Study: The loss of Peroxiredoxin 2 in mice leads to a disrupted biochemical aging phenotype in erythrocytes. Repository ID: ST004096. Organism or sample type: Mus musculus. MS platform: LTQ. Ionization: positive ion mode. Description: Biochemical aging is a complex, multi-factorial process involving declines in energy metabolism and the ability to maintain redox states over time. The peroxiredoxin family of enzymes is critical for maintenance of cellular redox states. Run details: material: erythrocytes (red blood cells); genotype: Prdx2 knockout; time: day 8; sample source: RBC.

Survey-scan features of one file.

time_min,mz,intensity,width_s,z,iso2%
4.52,428.0,1.5e4,4,-,-
4.52,318.1,1.4e4,7,-,-
4.52,524.8,1.4e4,4,-,-
4.52,375.2,1.3e4,4,-,-
4.52,566.8,1.1e4,4,-,-
4.52,669.8,1.1e4,2,1,-
4.52,470.1,4.6e4,4,1,-
4.52,408.5,1.6e4,3,-,-
4.52,521.2,1.3e4,5,-,-
4.53,519.2,2.4e4,2,1,-
4.53,140.2,1.3e4,28,-,-
4.53,518.0,1.2e4,3,-,-
4.53,678.9,1.1e4,3,-,-
4.54,270.1,4.2e4,3,-,-
4.54,827.2,3.2e4,3,-,-
4.54,290.1,3.0e4,2,-,-
4.54,410.0,2.9e4,12,-,-
4.54,529.0,2.9e4,1,1,-
4.54,291.2,1.8e4,2,-,-
4.54,384.2,1.8e4,6,-,-
4.54,805.1,1.6e4,3,-,-
4.54,407.3,1.6e4,3,-,-
4.54,292.1,1.6e4,8,-,-
4.54,522.9,1.4e4,6,-,-
4.54,365.0,1.2e4,4,-,-
4.54,496.2,1.2e4,5,-,-
4.54,214.1,4.6e4,3,-,-
4.54,236.0,3.7e4,3,-,-
4.54,699.0,1.7e4,2,-,-
4.55,539.9,1.5e4,3,-,-
4.55,321.7,1.1e4,4,-,-
4.55,334.1,1.0e4,10,-,-
4.56,411.8,4.5e4,11,-,-
4.56,233.1,3.9e4,9,-,-
4.56,813.1,1.3e4,4,1,-
4.56,551.1,1.9e4,2,-,-
4.56,552.1,1.3e4,2,-,-
4.56,311.1,1.3e4,9,-,-
4.57,210.1,6.7e4,6,-,-
4.57,434.4,1.2e4,2,-,-
